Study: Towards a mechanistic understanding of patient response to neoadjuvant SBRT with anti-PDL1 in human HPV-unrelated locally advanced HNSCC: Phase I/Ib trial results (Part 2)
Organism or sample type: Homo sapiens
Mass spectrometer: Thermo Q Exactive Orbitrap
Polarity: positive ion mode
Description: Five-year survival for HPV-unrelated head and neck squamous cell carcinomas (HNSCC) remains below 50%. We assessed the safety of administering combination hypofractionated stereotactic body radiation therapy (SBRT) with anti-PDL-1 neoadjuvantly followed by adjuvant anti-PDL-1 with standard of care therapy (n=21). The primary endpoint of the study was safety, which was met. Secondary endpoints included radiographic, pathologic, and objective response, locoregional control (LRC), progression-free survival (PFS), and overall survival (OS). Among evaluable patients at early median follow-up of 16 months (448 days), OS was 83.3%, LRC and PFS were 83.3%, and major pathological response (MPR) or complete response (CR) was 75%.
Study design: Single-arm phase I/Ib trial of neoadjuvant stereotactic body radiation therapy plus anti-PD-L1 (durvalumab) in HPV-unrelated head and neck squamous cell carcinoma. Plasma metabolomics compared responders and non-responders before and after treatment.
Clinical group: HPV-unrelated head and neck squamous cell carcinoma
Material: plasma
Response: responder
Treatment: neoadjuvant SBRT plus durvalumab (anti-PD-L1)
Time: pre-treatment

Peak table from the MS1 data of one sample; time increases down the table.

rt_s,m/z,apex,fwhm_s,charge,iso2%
71,208.191,3.2e4,8,-,-
71,144.957,4.3e5,33,-,-
71,91.006,2.1e5,35,-,-
71,154.967,1.0e5,27,-,-
71,123.040,1.0e5,33,-,-
71,349.007,7.0e4,26,-,-
71,180.990,5.9e4,23,-,-
71,114.017,5.2e4,29,-,-
71,167.047,4.5e4,7,-,-
71,124.956,4.5e4,27,-,-
71,100.957,4.4e4,31,-,-
71,226.073,4.4e4,14,-,-
71,198.017,4.3e4,23,-,-
71,139.087,3.5e4,14,-,-
71,149.988,3.2e4,15,-,-
71,167.056,2.9e4,10,-,-
71,160.097,2.6e4,4,-,-
71,97.065,2.5e4,3,-,-
71,303.920,2.5e4,4,-,-
71,130.123,2.5e4,7,-,-
71,193.989,2.4e4,2,-,-
71,102.535,2.2e4,6,-,-
71,126.055,2.1e4,5,-,-
71,153.033,2.1e4,5,-,-
71,110.522,6.5e4,29,-,-
72,79.042,4.1e5,24,-,-
72,250.075,4.6e4,14,-,-
72,266.086,4.1e4,15,-,-
72,111.055,3.3e4,26,-,-
72,138.980,2.7e4,2,-,-
72,90.507,1.7e5,36,-,-
72,229.055,6.6e4,16,-,-
72,645.817,4.5e4,9,-,-
72,127.087,3.0e4,14,-,-
72,99.080,2.9e4,10,-,-
72,537.896,2.9e4,3,-,-
72,159.084,2.6e4,5,-,-
72,112.076,2.4e4,5,-,-
73,266.123,1.1e5,13,-,-
73,223.080,5.3e4,14,-,-
73,222.081,5.0e4,16,-,-
73,225.075,2.7e4,4,-,-
73,187.008,2.5e4,3,-,-
73,155.991,2.3e4,4,-,-
73,241.216,2.2e4,3,-,-
73,120.023,1.7e5,33,-,-
73,112.520,8.9e4,7,-,-
73,180.034,4.2e4,17,-,-
73,195.088,3.3e4,24,-,-
73,253.074,3.1e4,13,-,-
73,199.999,2.6e4,7,-,-
73,136.062,3.1e4,4,-,-
74,223.988,2.6e5,29,-,-
74,132.957,9.4e4,28,-,-
74,176.013,8.7e4,29,-,-
74,128.118,5.2e4,24,-,-
74,189.959,5.1e4,15,-,-
74,111.968,4.5e4,28,-,-
74,125.529,4.4e4,17,-,-
74,127.967,3.4e4,17,-,-
74,132.035,3.2e4,5,-,-
74,169.997,3.1e4,11,-,-
74,331.915,2.7e4,12,-,-
74,780.857,2.3e4,2,-,-
74,195.138,2.3e4,2,-,-
74,252.071,4.0e5,15,-,-
74,181.014,2.0e5,25,-,-
74,227.010,1.7e5,19,-,-
74,226.012,1.6e5,21,-,-
74,199.029,1.1e5,23,-,-
74,102.013,9.2e4,31,-,-
74,242.034,8.6e4,17,-,-
74,228.007,8.3e4,17,-,-
74,133.930,4.9e4,25,-,-
74,208.039,3.8e4,4,-,-
74,78.999,3.5e4,28,-,-
74,70.492,3.0e4,5,-,-
74,83.536,2.6e4,4,-,-
74,141.959,4.1e5,30,-,-
74,158.003,4.0e5,33,-,-
74,167.998,3.7e5,27,-,-
74,171.993,3.0e5,28,-,-
74,200.972,2.7e5,31,-,-
74,94.045,1.7e5,30,-,-
74,159.969,1.3e5,32,-,-
74,116.972,1.2e5,34,-,-
74,109.522,7.5e4,29,-,-
74,143.997,7.3e4,25,-,-
74,109.022,6.5e4,27,-,-
74,145.954,5.3e4,30,-,-
74,181.033,4.1e4,16,-,-
74,127.972,3.8e4,20,-,-
74,149.940,3.5e4,22,-,-
74,119.957,3.5e4,12,-,-
74,180.950,3.4e4,9,-,-
74,173.081,3.2e4,18,-,-
74,101.011,2.6e4,3,-,-
74,193.989,2.6e4,6,-,-
74,118.065,2.6e4,10,-,-
74,132.065,2.4e4,3,-,-
74,362.972,2.4e4,2,-,-
75,100.510,4.3e5,35,-,-
75,126.972,3.3e5,30,-,-
75,162.967,3.0e5,32,-,-
75,130.008,2.6e5,32,-,-
75,75.055,2.4e5,42,-,-
75,112.021,2.1e5,31,-,-
75,151.035,1.6e5,25,-,-
75,210.024,1.6e5,16,-,-
75,148.018,1.3e5,32,-,-
75,125.972,5.9e4,28,-,-
75,168.999,5.4e4,17,-,-
75,747.698,4.4e4,29,-,-
75,166.991,4.0e4,29,-,-
75,749.697,3.3e4,24,-,-
75,184.026,3.2e4,14,-,-
75,235.092,3.1e4,8,-,-
75,99.092,2.8e4,7,-,-
75,156.997,2.5e4,4,-,-
75,91.050,2.5e4,2,-,-
75,158.972,2.5e4,7,-,-
75,250.147,2.4e4,6,-,-
75,347.012,3.9e4,26,-,-
75,99.014,5.6e4,5,-,-
76,205.045,3.7e4,12,-,-
76,533.937,2.6e5,21,1,-
76,117.959,1.9e5,35,-,-
76,161.969,1.1e5,32,-,-
76,152.995,8.5e4,30,-,-
76,99.055,6.6e4,35,-,-
76,124.087,6.4e4,33,-,-
76,141.989,6.1e4,28,-,-
76,408.041,4.3e4,11,-,-
76,384.965,3.2e4,5,-,-
77,131.974,1.5e5,32,-,-
77,169.977,1.3e5,33,-,-
77,117.970,1.1e5,31,-,-
77,176.972,9.7e4,25,-,-
77,97.514,6.1e4,25,-,-
77,158.991,5.9e4,27,-,-
77,174.953,5.3e4,24,-,-
77,116.966,4.9e4,32,-,-
77,147.076,3.8e4,8,-,-
77,133.101,3.1e4,14,-,-
77,142.987,3.0e4,21,-,-
77,252.174,2.6e4,2,-,-
77,704.673,2.3e4,9,-,-
77,303.920,2.3e4,6,-,-
77,199.001,2.2e4,2,-,-
77,137.096,2.3e4,2,-,-
77,213.185,2.1e4,4,-,-
77,99.014,4.2e4,1,-,-
78,130.966,1.3e5,30,-,-
78,70.029,6.0e4,13,-,-
78,187.008,2.2e4,3,-,-
78,108.517,2.1e5,35,-,-
78,148.977,9.5e4,26,-,-
78,112.520,7.7e4,10,-,-
78,99.080,3.1e4,9,-,-
78,77.999,2.9e4,3,-,-
78,345.129,2.8e4,8,-,-
78,99.013,3.7e4,3,-,-
78,162.002,3.4e4,12,-,-
78,94.065,2.5e4,3,-,-
79,141.979,9.9e4,16,-,-
79,577.927,3.6e4,12,-,-
79,171.959,3.2e4,7,-,-
79,121.023,2.8e4,3,-,-
79,182.947,2.4e4,4,-,-
79,109.515,9.4e4,33,-,-
79,227.982,7.9e4,17,-,-
79,125.529,3.7e4,8,-,-
79,220.051,3.1e4,19,-,-
79,101.096,2.9e4,2,-,-
79,331.915,2.6e4,3,-,-
79,199.988,3.7e5,26,-,-
79,134.972,2.5e5,34,-,-
79,140.982,9.1e4,15,-,-
79,197.992,3.2e4,17,-,-
79,85.028,2.6e4,5,-,-
79,98.955,2.6e4,7,-,-
79,138.980,2.1e4,4,-,-
80,190.979,2.1e5,17,-,-
80,186.956,2.0e5,25,-,-
80,167.977,1.1e5,14,-,-
80,119.081,4.8e4,21,-,-
80,183.989,4.3e4,31,-,-
80,245.034,3.0e4,11,-,-
80,750.694,2.5e4,9,-,-
80,163.998,2.0e4,3,-,-
80,131.081,1.3e5,16,-,-
80,126.102,9.1e4,17,-,-
80,181.988,8.0e4,27,-,-
80,113.107,2.7e4,5,-,-
80,248.042,2.5e4,6,-,-
80,111.044,2.1e4,3,-,-
80,585.817,2.1e4,5,-,-
80,185.153,2.7e4,8,-,-
80,204.967,2.1e4,4,-,-
80,193.122,2.0e4,2,-,-
